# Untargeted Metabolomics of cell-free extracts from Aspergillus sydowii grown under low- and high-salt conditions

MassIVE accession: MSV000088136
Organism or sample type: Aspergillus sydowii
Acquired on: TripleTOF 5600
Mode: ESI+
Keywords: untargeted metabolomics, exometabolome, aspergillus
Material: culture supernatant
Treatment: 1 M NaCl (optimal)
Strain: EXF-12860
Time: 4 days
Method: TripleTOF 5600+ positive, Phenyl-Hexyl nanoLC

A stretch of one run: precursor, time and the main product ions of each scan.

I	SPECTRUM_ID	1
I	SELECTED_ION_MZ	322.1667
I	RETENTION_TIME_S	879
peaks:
	111.043:127
	123.119:295
	131.954:156
	145.046:111
	158.971:280
	160.985:264
	175.978:244
	179.120:220
	188.011:318
	188.984:725
	202.113:605
	207.110:341
	212.129:225
	216.121:142
	227.131:131
	234.019:999
	245.148:136
	284.199:220
	284.686:98
	303.998:118
	304.143:101
	304.160:304

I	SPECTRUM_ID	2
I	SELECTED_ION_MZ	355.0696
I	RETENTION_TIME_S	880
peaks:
	73.047:45
	81.067:10
	123.119:26
	143.093:45
	202.102:21
	202.115:10
	211.061:8
	216.131:17
	228.116:17
	245.140:14
	267.004:256
	279.073:15
	281.048:90
	281.085:15
	283.203:24
	283.216:37
	289.003:15
	309.038:20
	324.220:21
	337.132:21
	337.166:21
	355.072:999

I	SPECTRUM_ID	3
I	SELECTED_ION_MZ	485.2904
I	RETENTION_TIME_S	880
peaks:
	202.102:29
	202.110:79
	284.187:17
	385.206:287
	385.251:59
	431.287:84
	437.217:42
	437.240:42
	481.259:44
	483.774:67
	485.286:999

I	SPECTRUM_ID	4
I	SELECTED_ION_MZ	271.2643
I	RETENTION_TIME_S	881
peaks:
	57.077:25
	103.078:34
	117.095:72
	121.097:18
	141.980:39
	172.219:44
	177.089:44
	183.042:67
	183.065:22
	201.057:165
	225.135:75
	225.156:25
	226.144:100
	229.082:201
	229.214:206
	235.131:76
	253.094:53
	253.121:173
	253.138:189
	253.169:53
	253.176:123
	271.261:999

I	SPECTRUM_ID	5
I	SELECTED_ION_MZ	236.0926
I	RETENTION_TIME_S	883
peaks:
	120.082:471
	123.040:23
	148.077:27
	162.092:29
	166.086:54
	177.997:60
	179.102:24
	190.084:999
	218.080:92
	218.196:67
	236.092:56

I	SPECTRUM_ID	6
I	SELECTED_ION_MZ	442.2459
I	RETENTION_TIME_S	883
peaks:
	123.119:66
	159.061:42
	188.096:20
	216.123:507
	228.125:186
	298.196:21
	360.071:14
	442.246:999

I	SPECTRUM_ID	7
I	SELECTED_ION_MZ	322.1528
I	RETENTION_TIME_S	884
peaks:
	123.127:16
	145.046:17
	158.972:46
	159.069:49
	188.986:206
	202.108:55
	202.118:21
	206.999:21
	215.112:28
	216.133:39
	219.000:21
	228.114:22
	234.025:192
	245.155:38
	262.184:16
	264.155:31
	276.077:16
	284.168:24
	304.112:34
	304.149:122
	304.179:101
	322.155:999

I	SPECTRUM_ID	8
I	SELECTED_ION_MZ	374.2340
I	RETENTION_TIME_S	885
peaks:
	73.048:26
	93.071:28
	133.102:39
	151.110:38
	202.105:35
	212.147:27
	258.147:36
	268.004:53
	268.999:48
	269.998:107
	284.045:21
	316.193:999
	318.106:25
	342.041:20
	356.074:32
	358.070:317

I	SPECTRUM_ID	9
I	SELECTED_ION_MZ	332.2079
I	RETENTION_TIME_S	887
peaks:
	99.048:6
	100.078:6
	123.115:12
	142.122:166
	159.064:46
	170.158:5
	174.148:99
	192.087:12
	232.118:132
	261.124:7
	314.149:18
	332.210:999

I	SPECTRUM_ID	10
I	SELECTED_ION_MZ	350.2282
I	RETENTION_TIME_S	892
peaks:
	123.116:137
	124.114:90
	143.095:162
	162.077:68
	184.132:165
	185.135:81
	202.107:465
	203.113:66
	234.168:147
	245.151:72
	261.158:225
	262.164:999
	284.685:70
	285.183:59
	302.199:67
	314.086:69
	324.223:74
	332.077:128
	334.722:86
	346.238:72
	347.229:63
	350.226:610

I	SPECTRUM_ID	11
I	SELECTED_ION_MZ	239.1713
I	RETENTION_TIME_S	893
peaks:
	121.091:17
	123.006:15
	151.041:18
	151.051:10
	161.099:11
	161.134:15
	165.014:21
	165.090:9
	183.114:59
	185.897:19
	191.154:21
	193.045:35
	193.128:24
	193.162:12
	197.080:12
	197.915:10
	197.937:10
	221.059:17
	221.084:13
	221.096:8
	221.161:118
	239.175:999

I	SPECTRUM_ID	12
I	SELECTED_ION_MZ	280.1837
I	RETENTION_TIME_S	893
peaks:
	136.073:161
	143.094:84
	145.057:55
	149.024:999
	150.026:823
	158.974:122
	160.989:117
	165.058:80
	165.071:142
	166.086:73
	182.081:257
	184.131:197
	188.016:152
	188.987:258
	202.112:193
	206.090:102
	218.998:69
	234.016:326
	234.151:166
	239.162:105
	243.143:65
	245.153:64
